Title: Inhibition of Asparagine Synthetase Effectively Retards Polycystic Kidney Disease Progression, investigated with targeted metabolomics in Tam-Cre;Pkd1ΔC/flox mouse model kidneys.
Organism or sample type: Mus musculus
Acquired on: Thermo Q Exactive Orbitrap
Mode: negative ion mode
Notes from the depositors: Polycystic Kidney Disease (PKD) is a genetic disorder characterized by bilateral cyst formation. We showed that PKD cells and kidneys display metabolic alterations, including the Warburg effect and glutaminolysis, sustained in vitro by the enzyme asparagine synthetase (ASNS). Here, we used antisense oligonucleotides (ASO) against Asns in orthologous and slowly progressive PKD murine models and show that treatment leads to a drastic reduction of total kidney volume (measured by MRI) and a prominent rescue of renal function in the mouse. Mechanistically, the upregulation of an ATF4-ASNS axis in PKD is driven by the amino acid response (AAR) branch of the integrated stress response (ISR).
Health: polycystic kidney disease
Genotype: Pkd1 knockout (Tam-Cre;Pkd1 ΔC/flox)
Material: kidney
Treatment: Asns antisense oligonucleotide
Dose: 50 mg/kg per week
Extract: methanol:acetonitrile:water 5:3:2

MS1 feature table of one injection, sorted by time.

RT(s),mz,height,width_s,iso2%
108,285.134,1.4e5,2,-
108,362.164,1.3e5,2,-
108,413.182,1.2e5,1,-
108,413.218,1.1e5,2,-
108,425.218,9.9e4,2,-
108,311.023,9.1e4,1,-
108,231.124,7.4e4,2,-
108,347.186,7.3e4,3,-
108,243.087,6.9e4,2,-
108,431.135,6.9e5,1,-
108,215.129,4.8e5,2,-
108,351.018,4.5e5,1,-
108,361.202,3.1e5,2,-
108,351.054,3.1e5,1,-
108,359.186,2.3e5,1,-
108,393.065,2.1e5,2,-
108,299.198,2.0e5,1,-
108,121.066,1.9e5,1,-
108,291.000,1.4e5,1,-
108,269.046,1.2e5,1,-
108,364.997,1.2e5,1,-
108,417.177,1.1e5,1,-
108,244.985,8.3e4,1,-
108,128.035,7.8e4,8,-
108,299.161,7.4e4,3,-
108,439.234,6.7e4,3,-
108,275.150,6.6e4,5,-
108,360.149,4.4e5,1,-
108,236.096,3.9e5,1,-
108,234.064,2.6e5,1,-
108,317.161,2.3e5,2,-
108,367.049,2.1e5,1,-
108,329.118,2.0e5,1,-
108,429.177,1.9e5,1,-
108,165.056,1.9e5,1,-
108,101.024,1.8e5,14,-
108,229.018,1.8e5,1,-
108,403.161,1.4e5,2,-
108,269.140,1.3e5,4,-
108,364.180,1.3e5,1,-
108,445.245,1.1e5,2,-
108,375.203,1.1e5,2,-
108,315.175,1.1e5,1,-
108,354.102,1.0e5,1,-
108,427.234,1.0e5,2,-
108,388.180,8.8e4,2,-
108,283.155,8.5e4,4,-
108,267.160,7.4e4,2,-
108,519.085,7.3e4,1,-
108,243.160,6.7e4,4,-
109,214.145,4.8e5,1,-
109,247.072,3.0e5,1,-
109,483.152,2.0e5,1,-
109,227.129,1.9e5,3,-
109,115.040,1.6e5,58,-
109,343.176,1.3e5,2,-
109,383.044,9.8e4,1,-
109,193.090,8.1e4,3,-
109,122.025,7.6e4,2,-
109,288.091,7.4e4,1,-
109,249.078,7.1e5,1,-
109,89.024,3.9e5,7,-
109,346.169,3.1e5,2,-
109,385.200,1.8e5,1,-
109,257.139,1.8e5,3,-
109,345.228,1.7e5,1,-
109,269.151,1.4e5,2,-
109,409.223,1.3e5,1,-
109,193.087,1.2e5,2,-
109,211.098,7.1e4,4,-
109,329.191,5.5e5,1,-
109,383.026,4.1e5,1,-
109,417.213,2.6e5,2,-
109,380.974,2.1e5,1,-
109,149.061,2.0e5,2,-
109,519.149,2.0e5,1,-
109,218.122,1.7e5,1,-
109,281.141,1.7e5,2,-
109,363.218,1.3e5,2,-
109,397.042,8.9e4,2,-
109,285.171,7.8e4,5,-
109,423.239,6.6e4,3,-
110,255.088,7.9e5,2,-
110,207.106,6.1e5,2,-
110,511.183,1.4e5,1,-
110,270.171,9.3e4,3,-
110,488.822,8.7e4,1,-
110,419.229,7.8e4,3,-
110,302.143,7.4e4,1,-
110,239.068,6.9e4,3,-
110,235.098,6.8e4,1,-
110,221.085,6.5e4,4,-
110,371.207,4.8e5,1,-
110,245.139,2.6e5,2,-
110,115.076,2.3e5,2,-
110,279.127,1.3e5,3,-
110,213.113,9.9e4,4,-
110,209.085,7.1e4,3,-
110,615.339,3.5e5,1,-
110,498.290,3.4e5,1,-
110,173.118,2.6e5,4,-
110,262.096,2.0e5,1,-
110,157.069,1.8e5,3,-
110,301.121,1.5e5,1,-
110,269.085,1.2e5,1,-
110,500.657,1.0e5,1,-
110,235.137,1.0e5,1,-
110,403.140,1.0e5,1,-
110,283.119,1.0e5,2,-
110,379.140,9.6e4,1,-
110,759.288,8.2e4,2,-
110,301.202,8.0e4,3,-
110,161.064,7.4e4,3,-
110,329.124,6.9e4,5,-
110,525.665,6.4e5,1,-
110,301.166,4.6e5,1,-
110,351.054,3.5e5,1,-
110,298.156,2.3e5,2,-
110,307.195,1.9e5,5,-
110,365.034,1.9e5,1,-
110,537.665,1.8e5,1,-
110,380.051,1.6e5,4,-
110,401.218,1.4e5,4,-
110,185.082,1.2e5,6,-
110,289.129,7.5e4,4,-
111,513.665,4.7e5,2,-
111,175.080,3.0e5,4,-
111,331.140,1.4e5,3,-
111,372.185,1.2e5,1,-
111,188.072,7.8e4,2,-
111,112.986,7.9e5,3,-
111,249.153,4.8e5,1,-
111,267.073,3.3e5,5,-
111,300.043,2.6e5,3,-
111,363.060,2.2e5,3,-
111,313.120,1.7e5,1,-
111,317.124,1.6e5,3,-
111,82.041,6.8e4,22,-
111,223.101,6.5e4,5,-
111,302.073,6.8e5,5,-
111,187.134,6.2e5,2,-
111,431.229,6.1e5,2,-
111,221.067,5.5e5,5,-
111,300.098,5.1e5,5,-
111,501.665,5.0e5,1,-
111,345.050,4.3e5,8,-
111,362.970,2.9e5,1,-
111,318.980,2.5e5,1,-
111,276.054,2.1e5,5,-
111,340.002,1.8e5,4,-
111,93.001,1.6e5,5,-
111,325.148,1.4e5,2,-
111,271.119,1.1e5,4,-
111,367.032,1.0e5,3,-
111,641.091,8.9e4,15,-
111,459.166,8.1e4,1,-
111,341.001,7.7e4,4,-
111,351.185,7.6e4,1,-
111,140.986,6.8e4,11,-
111,443.141,6.6e5,5,15
111,357.155,5.3e5,1,-
111,127.001,5.3e5,19,-
111,141.017,5.2e5,52,-
111,449.150,3.7e5,1,-
111,385.223,2.8e5,1,-
111,333.111,1.9e5,1,-
111,377.022,1.8e5,4,-
111,313.129,1.6e5,2,-
111,359.135,1.5e5,2,-
111,257.103,1.2e5,4,-
111,172.106,1.2e5,1,-
111,281.088,9.4e4,4,-
111,241.108,8.8e4,3,-
111,313.148,8.1e4,2,-
111,135.045,7.5e4,3,-
111,349.106,6.9e4,2,-
111,411.187,6.7e4,3,-
112,447.134,7.9e5,1,6
112,229.145,6.7e5,2,-
112,514.673,3.1e5,1,-
112,194.906,1.6e5,5,-
112,526.248,1.4e5,1,-
112,283.110,1.2e5,1,-
112,278.051,9.3e4,4,-
112,321.081,8.9e4,4,-
112,357.014,7.0e4,5,-
112,389.218,6.6e4,3,-
112,293.179,1.8e5,5,-
112,161.046,1.1e5,33,-
112,279.048,6.4e4,4,-
112,259.155,1.1e5,4,-
112,307.065,1.0e5,5,-
112,333.156,9.1e4,4,-
112,352.188,7.4e4,2,-
112,321.156,7.2e4,3,-
112,222.067,6.5e4,5,-
113,112.986,7.3e5,7,-
113,412.966,3.6e5,1,-
113,368.976,2.1e5,1,-
113,297.120,1.3e5,3,-
113,315.137,1.2e5,1,-
113,339.163,1.1e5,2,-
113,559.276,7.3e4,1,-
113,278.055,6.9e4,4,-
113,121.030,3.7e5,4,-
113,237.117,1.8e5,1,-
113,326.122,1.7e5,2,-
113,330.174,1.7e5,1,-
113,327.164,1.7e5,2,-
113,553.338,1.4e5,1,-
113,239.071,9.9e4,2,-
113,99.045,8.3e4,10,-
113,287.169,7.4e4,3,-
113,146.025,3.9e5,2,-
113,305.032,1.5e5,6,-
113,524.232,9.5e4,1,-
113,119.035,9.4e4,18,-
113,293.143,4.5e5,1,-
113,392.211,1.2e5,2,-
113,240.160,8.5e4,2,-
114,160.936,4.4e5,10,-
114,263.169,1.2e5,2,-
114,343.158,9.7e4,1,-
114,353.179,9.1e4,2,-
114,265.130,7.9e4,1,-
114,267.160,7.1e4,3,-
114,614.346,6.6e4,2,-
114,436.283,3.4e5,4,-
114,285.117,3.0e5,1,-
114,135.045,1.7e5,2,-
114,240.994,1.7e5,2,-
114,295.137,1.7e5,2,-
114,632.318,1.4e5,2,-
114,419.151,1.4e5,4,-
114,446.170,1.4e5,4,-
114,636.261,1.2e5,2,-
114,359.171,1.2e5,2,-
114,255.010,1.1e5,1,-
114,205.107,1.0e5,7,-
114,646.334,8.6e4,2,-
114,493.751,8.5e4,1,-
114,317.197,6.7e4,2,-
114,275.169,7.2e5,2,-
114,161.100,3.8e5,9,-
114,182.989,2.8e5,3,-
114,106.041,2.2e5,2,-
114,201.113,1.7e5,4,-
114,290.197,1.5e5,1,-
114,341.179,1.4e5,2,-
114,304.213,9.8e4,1,-
114,349.187,9.7e4,2,-
114,155.071,9.4e4,8,-
114,554.302,8.2e4,3,-
114,245.103,6.7e4,7,-
114,462.963,6.5e4,1,-
114,89.024,3.5e5,10,-
114,283.137,2.1e5,2,-
114,335.171,1.1e5,1,-
114,580.326,9.3e4,2,-
114,504.309,9.3e4,2,-
115,80.917,5.0e5,40,-
115,187.134,2.9e5,1,-
115,359.065,2.8e5,8,-
115,573.292,1.1e5,1,-
115,301.129,1.1e5,5,-
115,526.315,1.1e5,1,-
115,403.234,9.8e4,2,-
115,246.153,9.4e4,1,-
115,141.017,5.0e5,6,-
115,165.041,4.3e5,2,-
115,223.118,3.3e5,9,-
115,534.984,3.2e5,1,-
115,310.164,1.7e5,1,-
115,225.062,1.4e5,1,-
115,796.516,1.3e5,2,-
115,253.093,1.1e5,9,-
115,342.101,8.3e4,1,-
115,285.207,7.7e4,1,-
115,406.227,6.7e4,2,-
115,211.046,6.7e4,1,-
115,289.184,7.1e5,2,7
115,132.057,5.9e5,1,-
115,345.172,5.5e5,2,-
115,555.376,3.7e5,1,-
115,520.368,3.5e5,1,-
115,309.153,3.2e5,2,-
115,661.366,2.6e5,2,-
115,418.227,2.0e5,2,-
115,69.296,1.7e5,2,-
115,577.358,1.5e5,1,-
115,254.176,1.3e5,1,-
115,329.233,1.3e5,2,-
115,515.290,1.1e5,1,-
115,685.457,1.0e5,2,-
115,313.114,1.0e5,9,-
115,213.056,9.4e4,1,-
115,362.162,8.5e4,2,-
115,355.195,8.1e4,4,-
115,607.480,7.7e4,1,-
115,311.150,7.0e4,3,-
116,377.110,5.7e5,2,-
116,253.051,4.7e5,1,-
116,208.105,1.7e5,11,-
116,159.939,1.3e5,15,-
116,575.345,1.3e5,1,-
116,225.150,6.9e4,1,-
116,366.221,6.7e4,3,-
116,595.289,5.1e5,2,-
116,522.238,3.0e5,7,-
116,307.159,2.5e5,1,-
116,643.289,2.4e5,1,-
116,266.148,2.3e5,1,-
116,590.346,1.7e5,2,-
116,604.362,1.4e5,2,-
116,568.268,1.3e5,1,-
116,414.232,1.1e5,1,-
116,520.268,9.1e4,2,-
116,263.130,8.2e4,2,-
116,160.038,7.0e4,12,-
116,237.098,6.3e5,8,-
116,365.073,3.5e5,1,-
116,544.268,3.3e5,2,-
116,201.150,2.8e5,2,-
116,216.854,2.6e5,4,-
116,263.165,2.5e5,1,-
116,333.135,2.2e5,1,-
116,543.340,2.1e5,1,-
116,649.330,1.8e5,1,-
116,244.138,1.4e5,3,-
116,223.028,1.1e5,2,-
116,251.113,7.4e4,9,-
116,327.145,7.0e4,7,-
116,526.352,4.6e5,3,-
116,79.957,4.4e5,4,-
116,540.367,4.0e5,3,-
116,241.145,2.5e5,3,-
116,444.242,2.0e5,2,-
116,569.391,2.0e5,1,-
116,479.301,1.8e5,1,-
116,403.197,1.5e5,2,-
116,79.958,1.4e5,3,-
116,408.221,1.2e5,1,-
116,384.221,1.2e5,1,-
116,573.343,1.2e5,1,-
116,211.134,9.7e4,4,-
116,238.098,7.3e4,7,-
116,346.049,7.0e4,8,-
117,283.104,6.5e5,8,-
117,587.307,3.9e5,1,-
117,321.174,3.6e5,2,-
117,359.187,3.1e5,2,-
117,239.067,2.9e5,1,-
117,583.407,2.3e5,1,-
117,249.150,1.8e5,1,-
117,581.241,1.5e5,1,-
117,529.306,1.3e5,2,-
117,321.211,1.1e5,2,-
117,331.192,1.1e5,1,-
117,267.124,8.2e4,3,-
117,270.208,8.1e4,2,-
117,391.125,5.3e5,2,-
117,303.200,3.8e5,2,-
117,323.169,3.0e5,2,-
117,337.186,2.4e5,3,-
117,72.800,1.5e5,1,-
117,144.045,1.1e5,2,-
117,699.472,1.1e5,2,-
117,143.071,1.0e5,20,-
117,571.289,7.9e5,1,-
117,185.118,3.6e5,2,-
117,675.382,3.1e5,2,-
117,360.221,2.8e5,1,-
117,603.376,2.6e5,1,-
117,621.495,1.4e5,2,-
117,496.268,1.3e5,1,-
117,325.166,1.0e5,2,-
117,345.155,8.3e4,6,-
117,371.084,8.1e4,15,-
117,597.406,7.5e4,1,-
117,419.247,6.7e4,11,-
117,253.145,6.4e5,2,-
117,507.273,3.7e5,2,-
117,531.273,3.6e5,1,-
117,379.156,2.7e5,1,-
117,411.094,2.6e5,1,-
117,527.782,2.5e5,1,-
117,747.566,2.4e5,9,-
117,209.155,1.9e5,2,-
117,287.186,1.5e5,3,-
117,295.086,1.4e5,6,-
117,183.013,1.3e5,1,-
117,366.217,1.1e5,2,-
117,541.371,1.1e5,3,-
117,331.176,9.0e4,3,-
117,459.260,8.6e4,2,-
117,870.548,8.2e4,9,-
117,239.129,8.2e4,4,-
117,284.103,7.2e4,8,-
117,343.213,7.1e4,2,-
117,271.191,6.8e4,5,-
